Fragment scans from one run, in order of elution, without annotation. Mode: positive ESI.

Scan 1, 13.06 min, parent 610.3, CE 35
strong (>30%): 397.3 448.2
medium (5-30%): 195.2 236.3 365.3 368.3 396.6 398.3 436.3 449.2 577.3 578.3
weak (<5%): 366.3 592.5

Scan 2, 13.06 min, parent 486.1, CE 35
strong (>30%): 323.1
medium (5-30%): 146.1 324.2
weak (<5%): 304.9

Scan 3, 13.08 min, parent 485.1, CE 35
strong (>30%): 323.1
medium (5-30%): 146.2 305.1

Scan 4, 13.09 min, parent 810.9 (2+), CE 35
strong (>30%): 680.2 736.7
medium (5-30%): 665.9 666.7 681.1 722.3 723.0 737.6 788.1 789.0 1065.6 1164.6 1165.6 1221.6

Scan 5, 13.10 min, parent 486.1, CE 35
strong (>30%): 323.1
medium (5-30%): 146.1 305.0 324.0

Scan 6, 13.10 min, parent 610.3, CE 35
strong (>30%): 397.4 448.3
medium (5-30%): 195.1 236.2 365.3 366.3 368.3 396.7 398.4 399.4 436.3 449.3 577.3 578.3

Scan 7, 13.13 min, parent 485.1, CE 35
strong (>30%): 323.1
medium (5-30%): 146.1 305.0

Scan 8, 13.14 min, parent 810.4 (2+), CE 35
strong (>30%): 680.1 736.7
medium (5-30%): 666.2 681.1 722.4 723.1 737.6 788.2 994.5 1065.6 1164.6 1165.7 1221.7
weak (<5%): 727.7

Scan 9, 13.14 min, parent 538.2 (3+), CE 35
strong (>30%): 526.6 527.3 750.6
medium (5-30%): 311.3 520.8 521.5 652.0 733.2 741.1 742.1 743.0 751.7 755.7 756.5

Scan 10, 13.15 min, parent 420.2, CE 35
strong (>30%): 358.3 384.3 402.3
medium (5-30%): 156.2 276.3 340.2 359.3 360.4 366.4 385.3 397.2 403.3 407.4 408.5

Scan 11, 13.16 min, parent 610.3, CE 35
strong (>30%): 397.3 448.3
medium (5-30%): 195.1 236.2 365.2 368.4 398.4 436.3 449.3 577.3 578.3
weak (<5%): 366.3 399.3 450.4

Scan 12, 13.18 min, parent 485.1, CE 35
strong (>30%): 323.1
medium (5-30%): 146.1 305.1

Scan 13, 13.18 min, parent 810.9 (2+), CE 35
strong (>30%): 680.1 736.7
medium (5-30%): 666.1 681.2 722.7 737.6 788.1 793.7 994.5 1065.6 1164.6 1165.6 1221.7 1222.8

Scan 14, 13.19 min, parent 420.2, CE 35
strong (>30%): 358.4 384.3 402.3
medium (5-30%): 127.0 156.1 276.2 359.2 363.6 385.1 389.1 398.4 401.4 403.4 408.4

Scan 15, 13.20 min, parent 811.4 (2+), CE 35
strong (>30%): 680.1 736.7
medium (5-30%): 665.9 666.6 681.2 722.7 727.8 737.7 788.2 1065.7 1164.6 1165.6 1221.7 1222.7

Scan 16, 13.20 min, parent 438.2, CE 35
strong (>30%): 420.3
medium (5-30%): 421.2

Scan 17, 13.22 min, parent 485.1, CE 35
strong (>30%): 323.1
medium (5-30%): 146.1 305.1

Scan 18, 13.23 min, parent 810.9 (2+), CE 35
strong (>30%): 680.1 736.7
medium (5-30%): 665.9 666.6 680.9 681.6 722.6 737.6 788.2 793.4 1065.5 1164.6 1165.6 1221.6

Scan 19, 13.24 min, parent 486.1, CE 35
strong (>30%): 323.1
medium (5-30%): 146.1 305.0 324.1

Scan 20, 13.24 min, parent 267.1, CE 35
strong (>30%): 105.1 249.1
medium (5-30%): 87.1 240.1 250.2
weak (<5%): 167.2 202.1 220.0 238.1 256.0

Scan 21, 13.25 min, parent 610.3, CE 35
strong (>30%): 397.3 448.3
medium (5-30%): 195.1 236.2 365.3 368.4 398.3 436.2 449.3 577.3 578.4
weak (<5%): 366.4 395.4 437.3

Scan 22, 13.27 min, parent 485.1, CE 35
strong (>30%): 323.1
medium (5-30%): 146.2 305.0

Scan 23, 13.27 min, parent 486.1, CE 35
strong (>30%): 323.1
medium (5-30%): 146.1 305.0 324.1

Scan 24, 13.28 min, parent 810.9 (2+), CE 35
strong (>30%): 680.1 736.4 737.1 1164.6
medium (5-30%): 665.9 666.6 681.0 722.7 738.1 788.1 793.2 1065.5 1165.7 1221.6

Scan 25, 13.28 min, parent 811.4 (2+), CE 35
strong (>30%): 680.1 736.7
medium (5-30%): 666.2 681.0 722.7 737.7 787.9 788.6 793.8 1065.6 1164.7 1165.6 1221.9 1222.7

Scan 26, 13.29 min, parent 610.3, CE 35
strong (>30%): 397.2 448.3
medium (5-30%): 195.1 236.2 365.3 368.3 398.3 436.2 449.3 577.3 578.4
weak (<5%): 366.4 395.4 450.4

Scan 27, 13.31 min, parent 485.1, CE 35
strong (>30%): 323.1
medium (5-30%): 146.1 305.0

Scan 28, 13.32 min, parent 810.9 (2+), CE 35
strong (>30%): 680.1 736.7
medium (5-30%): 666.1 681.1 722.5 723.1 737.7 787.9 788.7 793.7 1065.5 1164.6 1165.6 1221.7

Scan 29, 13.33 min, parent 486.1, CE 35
strong (>30%): 323.1
medium (5-30%): 146.1 324.2
weak (<5%): 305.0

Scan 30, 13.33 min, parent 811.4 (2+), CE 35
strong (>30%): 680.1 736.4 737.1 1164.6
medium (5-30%): 666.2 681.1 722.7 738.0 788.1 793.6 1065.5 1165.6 1221.6 1222.6

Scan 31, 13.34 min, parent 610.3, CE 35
strong (>30%): 397.2 448.2
medium (5-30%): 195.2 236.2 365.3 366.4 368.3 398.4 436.3 449.3 577.4 578.3
weak (<5%): 437.3 592.3

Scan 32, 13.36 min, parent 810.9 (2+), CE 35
strong (>30%): 680.1 736.6
medium (5-30%): 665.9 666.6 681.1 722.7 737.6 788.2 793.1 1065.5 1164.6 1165.7 1221.6 1222.8

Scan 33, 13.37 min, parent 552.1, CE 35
strong (>30%): 334.1 423.1
medium (5-30%): 231.2 306.1 324.3 335.1 424.1 534.3
weak (<5%): 317.1 405.2 535.2

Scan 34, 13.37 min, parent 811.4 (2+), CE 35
strong (>30%): 680.1 736.7
medium (5-30%): 665.9 666.6 681.1 722.8 737.6 787.9 788.6 793.2 1065.6 1164.6 1165.6 1221.6

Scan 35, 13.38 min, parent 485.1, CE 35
strong (>30%): 323.0
medium (5-30%): 146.1 304.9 430.9
weak (<5%): 324.3 468.2

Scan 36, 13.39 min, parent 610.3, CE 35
strong (>30%): 397.2 448.3
medium (5-30%): 195.1 236.2 365.3 368.3 398.3 436.3 449.3 577.3 578.5
weak (<5%): 366.4 450.3 592.3

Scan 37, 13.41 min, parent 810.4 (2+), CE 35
strong (>30%): 680.1 736.7
medium (5-30%): 665.8 666.6 681.2 722.7 728.1 737.6 788.3 793.6 1065.6 1164.6 1165.6 1221.7

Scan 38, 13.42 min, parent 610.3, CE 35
strong (>30%): 397.3 448.3
medium (5-30%): 195.1 236.2 365.2 368.2 396.3 398.4 436.3 449.3 577.4 578.4
weak (<5%): 366.4 437.3

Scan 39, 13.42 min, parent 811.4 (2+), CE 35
strong (>30%): 680.1 736.7
medium (5-30%): 666.1 681.1 722.7 727.9 737.8 788.2 793.3 1065.7 1164.6 1165.7 1221.7 1222.7

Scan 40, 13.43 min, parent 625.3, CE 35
strong (>30%): 413.2 607.3 608.4
medium (5-30%): 265.2 381.2 395.3 411.3 414.3 593.3 594.4
weak (<5%): 195.2 448.3 450.4 609.5

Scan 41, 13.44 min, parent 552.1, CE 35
strong (>30%): 324.3 334.2 423.1
medium (5-30%): 231.2 306.2 325.3 335.2 389.8 404.9 424.3 438.3
weak (<5%): 228.2 485.4 534.3

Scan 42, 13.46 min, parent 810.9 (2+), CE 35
strong (>30%): 679.9 680.7 736.6
medium (5-30%): 666.1 667.0 722.4 723.1 737.5 787.9 788.7 1065.5 1164.6 1165.7 1221.6

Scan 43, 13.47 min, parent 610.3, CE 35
strong (>30%): 397.2 448.3
medium (5-30%): 195.1 236.2 365.3 368.2 398.3 436.2 449.3 577.3 578.4
weak (<5%): 366.4 399.4 450.2

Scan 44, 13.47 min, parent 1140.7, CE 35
strong (>30%): 1081.6 1082.7 1121.8
medium (5-30%): 1083.7 1084.8 1122.8 1123.7
weak (<5%): 1010.6 1011.6 1053.7 1111.8

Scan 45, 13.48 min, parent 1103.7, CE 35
strong (>30%): 665.3 666.3 1043.5
medium (5-30%): 485.5 486.3 607.4 647.4 648.4 892.4 893.4 1044.6 1045.5 1083.7 1084.6

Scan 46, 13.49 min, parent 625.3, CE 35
strong (>30%): 413.3 607.4 608.3
medium (5-30%): 265.2 354.1 381.3 395.4 411.2 414.4 427.0 444.4 593.3
weak (<5%): 379.2 396.3

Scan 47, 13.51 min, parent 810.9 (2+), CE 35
strong (>30%): 680.1 722.6 736.4 737.1 788.2 1164.6
medium (5-30%): 666.2 681.1 793.2 1065.6 1066.6 1165.7 1221.6 1222.7

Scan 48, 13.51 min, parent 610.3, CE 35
strong (>30%): 397.2 448.3
medium (5-30%): 195.1 236.2 365.4 368.3 398.3 436.4 449.3 450.3 577.3 578.3
weak (<5%): 366.3 395.3

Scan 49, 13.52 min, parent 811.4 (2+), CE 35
strong (>30%): 680.1 736.6
medium (5-30%): 666.2 681.2 722.6 727.6 737.6 787.8 788.5 994.5 1065.6 1164.6 1165.6 1221.7

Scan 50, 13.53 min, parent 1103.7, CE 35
strong (>30%): 665.3 666.4 1043.5
medium (5-30%): 339.2 485.4 486.4 607.4 647.4 667.5 892.5 1044.5 1045.6 1083.6 1084.7

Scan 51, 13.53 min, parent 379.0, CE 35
strong (>30%): 310.0
medium (5-30%): 311.0 312.0

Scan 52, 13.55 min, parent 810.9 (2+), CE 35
strong (>30%): 679.9 680.6 736.7
medium (5-30%): 666.2 722.4 723.2 727.8 737.6 788.2 793.5 1065.6 1164.6 1165.6 1221.7

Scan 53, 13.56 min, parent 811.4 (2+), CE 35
strong (>30%): 680.1 736.7
medium (5-30%): 666.0 666.6 681.1 722.6 737.6 788.2 789.1 793.7 1065.6 1164.7 1165.6 1221.6

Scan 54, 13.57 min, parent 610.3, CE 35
strong (>30%): 397.3 448.3
medium (5-30%): 195.1 236.1 365.2 368.3 398.3 436.3 449.3 577.3 578.3
weak (<5%): 366.3 399.4 435.7

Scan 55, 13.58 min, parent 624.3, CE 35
strong (>30%): 413.3 607.4 608.3
medium (5-30%): 265.2 266.2 395.5 411.4 414.3 426.8 444.7 448.3 593.4 594.4 606.8

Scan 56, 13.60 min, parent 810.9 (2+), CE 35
strong (>30%): 680.1 736.5 737.1 1164.6
medium (5-30%): 666.2 681.0 722.7 788.0 788.7 793.2 1065.5 1066.6 1165.7 1221.6

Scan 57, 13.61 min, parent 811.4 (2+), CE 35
strong (>30%): 680.2 736.5 737.1
medium (5-30%): 666.2 681.0 722.7 727.9 738.0 788.2 793.3 1065.6 1164.7 1165.7 1221.6

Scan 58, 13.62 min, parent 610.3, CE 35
strong (>30%): 397.3 448.3
medium (5-30%): 195.2 236.3 365.2 368.2 396.4 398.3 399.3 436.3 449.3 577.5 578.3
weak (<5%): 434.4

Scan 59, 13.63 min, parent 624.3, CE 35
strong (>30%): 413.3 607.3
medium (5-30%): 265.1 381.3 395.3 411.4 412.6 426.8 444.5 593.4 608.4
weak (<5%): 321.3 427.5 605.5

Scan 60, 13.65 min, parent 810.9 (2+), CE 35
strong (>30%): 679.8 680.6 736.7
medium (5-30%): 666.2 722.8 737.6 788.2 789.0 994.7 1065.6 1164.6 1165.6 1221.7 1222.7

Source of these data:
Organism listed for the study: Glycine max
MS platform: LTQ-FT (Thermo Fisher Scientific)
This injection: cultivar: Kamogawashichiri; organism: Glycine max; tissue: green seed
Study: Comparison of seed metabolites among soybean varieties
